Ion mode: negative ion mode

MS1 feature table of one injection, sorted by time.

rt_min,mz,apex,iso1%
11.75,173.875,2.0e1,-
11.75,189.867,9.1e0,-
11.76,102.952,3.2e1,-
11.77,172.873,1.8e1,-
11.77,134.989,1.6e1,-
11.78,103.925,1.4e1,-
11.78,145.935,1.3e1,-
11.81,505.255,9.5e0,-
11.81,112.986,1.6e1,-
11.81,118.996,9.6e0,-
11.82,199.857,2.5e1,-
11.82,114.939,1.9e1,-
11.84,653.358,1.3e1,-
11.85,621.445,1.4e1,-
11.86,134.897,2.3e1,-
11.86,178.982,1.8e1,-
11.86,517.127,1.0e1,-
11.86,174.874,2.4e1,-
11.86,200.855,1.6e1,-
11.87,134.987,1.2e1,-
11.89,178.978,1.0e1,-
11.90,146.936,1.9e1,-
11.91,162.981,1.7e1,-
11.91,218.871,9.0e0,-
11.91,187.862,1.2e1,-
11.93,134.990,1.2e1,-
11.93,118.992,1.1e1,-
11.95,265.153,4.0e1,-
11.95,114.936,2.1e1,-
11.95,485.286,2.0e1,-
11.97,173.875,1.8e1,-
11.98,125.932,3.9e1,-
11.99,162.986,1.6e1,-
12.01,114.936,2.2e1,-
12.02,144.924,3.7e1,-
12.02,118.934,1.6e1,-
12.05,218.867,8.1e0,-
12.06,145.929,2.2e1,-
12.07,134.901,2.5e1,-
12.07,206.979,1.5e1,-
12.07,183.023,1.1e1,-
12.08,172.869,1.3e1,-
12.09,126.931,9.1e0,-
12.09,262.844,8.1e0,-
12.10,178.982,1.1e1,-
12.10,175.867,8.1e0,-
12.11,101.938,1.7e1,-
12.11,136.896,1.1e1,-
12.11,127.933,9.1e0,-
12.13,113.930,1.1e1,-
12.16,103.925,1.1e1,-
12.17,102.950,2.9e1,-
12.18,137.008,2.7e1,-
12.19,199.856,2.7e1,-
12.19,172.867,1.8e1,-
12.19,216.858,1.6e1,-
12.20,134.988,1.3e1,-
12.23,272.792,1.8e1,-
12.24,134.898,2.4e1,-
12.24,200.854,2.1e1,-
12.26,683.464,9.1e0,-
12.27,125.932,4.5e1,-
12.27,174.869,2.0e1,-
12.28,183.016,1.1e1,-
12.29,162.986,1.5e1,-
12.31,127.934,1.0e1,-
12.32,312.172,9.1e0,-
12.34,102.953,2.6e1,-
12.34,272.796,1.5e1,-
12.34,118.931,1.4e1,-
12.34,187.857,1.3e1,-
12.35,200.866,1.5e1,-
12.35,102.950,2.6e1,-
12.36,199.860,2.3e1,-
12.38,114.937,2.2e1,-
12.38,178.979,1.0e1,-
12.41,146.940,1.5e1,-
12.41,136.901,8.1e0,-
12.41,144.928,3.8e1,-
12.42,118.937,1.3e1,-
12.43,272.791,1.4e1,-
12.44,197.866,9.1e0,-
12.45,173.876,1.8e1,-
12.45,216.858,1.5e1,-
12.45,112.988,1.2e1,-
12.45,113.934,1.1e1,-
12.46,206.980,2.1e1,-
12.46,172.863,1.7e1,-
12.46,134.896,2.6e1,-
12.47,199.857,2.9e1,-
12.47,103.920,1.0e1,-
12.48,216.851,1.7e1,-
12.48,113.929,8.4e0,-
12.50,187.853,1.6e1,-
12.50,129.933,1.0e1,-
12.51,183.016,1.2e1,-
12.52,173.878,1.3e1,-
12.53,112.986,1.4e1,-
12.53,178.978,1.2e1,-
12.53,135.903,8.7e0,-
12.54,485.289,3.1e1,-
12.56,176.860,1.1e1,-
12.56,136.898,1.0e1,-
12.57,118.996,1.0e1,-
12.57,311.170,3.5e1,-
12.57,173.874,1.4e1,-
12.58,188.863,9.5e0,-
12.59,118.933,1.8e1,-
12.60,146.942,2.2e1,-
12.61,697.487,9.1e0,-
12.62,485.281,3.3e1,-
12.62,709.483,2.2e1,-
12.63,187.857,1.4e1,-
12.63,102.950,3.2e1,-
12.65,178.984,1.5e1,-
12.67,112.989,1.3e1,-
12.68,174.870,2.3e1,-
12.68,272.794,1.9e1,-
12.68,103.922,9.1e0,-
12.68,311.172,3.8e1,-
12.68,216.860,1.5e1,-
12.70,137.012,3.1e1,-
12.70,206.978,2.2e1,-
12.71,199.855,3.4e1,-
12.71,142.943,1.0e1,-
12.73,134.900,2.7e1,-
12.73,145.932,1.6e1,-
12.74,114.939,2.7e1,-
12.75,172.869,1.9e1,-
12.75,146.939,1.7e1,-
12.75,183.020,1.0e1,-
12.77,144.926,4.3e1,-
12.77,311.174,4.0e1,-
12.77,103.927,1.4e1,-
12.77,187.856,8.6e0,-
12.79,162.984,1.1e1,-
12.79,201.863,1.0e1,-
12.79,113.930,9.3e0,-
12.80,486.287,1.7e1,-
12.84,200.864,2.2e1,-
12.85,199.856,2.7e1,-
12.85,137.012,2.7e1,-
12.85,101.933,1.8e1,-
12.86,136.893,1.3e1,-
12.87,144.929,4.0e1,-
12.88,299.263,2.2e1,-
12.88,118.931,2.2e1,-
12.89,174.870,2.0e1,-
12.90,102.933,1.3e1,-
12.90,199.859,2.7e1,-
12.90,101.936,1.8e1,-
12.91,200.858,2.3e1,-
12.92,114.939,2.2e1,-
12.92,134.898,1.9e1,-
12.92,216.854,1.8e1,-
12.92,197.862,1.2e1,-
12.95,173.878,1.2e1,-
12.96,263.165,1.3e1,-
12.96,128.930,8.7e0,-
12.98,134.992,1.1e1,-
12.99,146.942,1.2e1,-
12.99,274.794,1.2e1,-
13.01,684.490,1.0e1,-
13.02,144.926,4.0e1,-
13.02,216.864,1.6e1,-
13.03,114.936,2.1e1,-
13.03,118.996,9.1e0,-
13.06,174.871,2.4e1,-
13.06,309.177,1.2e1,-
13.06,709.492,2.2e1,-
13.06,401.809,8.2e0,-
13.08,112.986,1.9e1,-
13.10,685.486,2.1e1,-
13.10,102.937,1.5e1,-
13.10,136.896,9.6e0,-
13.11,299.266,2.8e1,-
13.12,146.939,1.2e1,-
13.12,113.929,1.3e1,-
13.13,134.899,2.5e1,-
13.13,101.938,2.0e1,-
13.13,263.168,1.5e1,-
13.15,485.287,8.3e1,-
13.16,145.930,1.0e1,-
13.17,173.872,1.0e1,-
13.17,137.010,2.2e1,-
13.17,146.934,1.3e1,-
13.17,197.870,9.1e0,-
13.18,709.489,3.0e1,-
13.18,311.171,2.3e1,-
13.19,174.867,2.2e1,-
13.19,272.793,1.8e1,-
13.20,486.295,3.1e1,-
13.22,200.864,2.6e1,-
13.23,183.018,1.1e1,-
13.23,175.864,9.1e0,-
13.23,518.969,1.2e1,-
13.25,102.951,2.2e1,-
13.27,172.871,1.6e1,-
13.28,136.893,1.2e1,-
13.30,216.857,1.6e1,-
